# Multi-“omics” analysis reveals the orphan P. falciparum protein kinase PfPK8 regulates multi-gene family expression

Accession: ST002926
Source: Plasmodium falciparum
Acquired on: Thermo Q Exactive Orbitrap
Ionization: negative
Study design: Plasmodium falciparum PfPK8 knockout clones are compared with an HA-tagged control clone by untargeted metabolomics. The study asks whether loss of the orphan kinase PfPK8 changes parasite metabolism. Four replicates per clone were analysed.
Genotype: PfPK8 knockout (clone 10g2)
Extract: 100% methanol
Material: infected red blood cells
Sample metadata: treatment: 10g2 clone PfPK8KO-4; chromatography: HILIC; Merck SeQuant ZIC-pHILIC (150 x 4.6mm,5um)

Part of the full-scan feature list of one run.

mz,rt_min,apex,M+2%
109.004,0.13,1.1e6,-
109.004,0.78,1.2e6,-
109.004,0.97,1.1e6,-
109.004,1.17,1.2e6,-
109.004,1.31,1.2e6,-
109.004,1.69,1.3e6,-
109.004,2.38,1.3e6,-
109.004,3.27,1.4e6,-
85.950,3.56,6.1e5,-
797.532,3.63,2.1e6,-
793.502,3.63,1.0e6,-
821.532,3.63,7.3e5,-
771.518,3.64,1.1e7,-
795.518,3.64,3.2e6,-
767.487,3.64,2.0e6,-
744.491,3.64,1.9e6,-
769.502,3.67,6.5e6,-
719.487,3.67,1.7e6,21
733.503,3.67,1.2e6,-
85.950,3.67,8.1e5,-
747.518,3.69,2.3e7,12
773.533,3.69,1.7e7,-
745.503,3.69,9.5e6,-
775.547,3.69,7.1e6,-
772.521,3.69,5.4e6,-
743.487,3.69,4.3e6,-
759.516,3.69,1.5e6,-
798.536,3.69,9.7e5,-
417.768,3.69,8.9e5,-
823.549,3.69,7.8e5,-
777.557,3.69,7.0e5,-
757.502,3.69,6.5e5,-
822.534,3.69,5.1e5,-
460.297,3.72,4.8e5,-
339.200,3.76,2.3e6,-
321.210,3.76,1.5e6,-
416.761,3.76,1.1e6,-
403.753,3.76,7.3e5,-
426.968,3.76,6.6e5,-
806.498,3.76,5.2e5,-
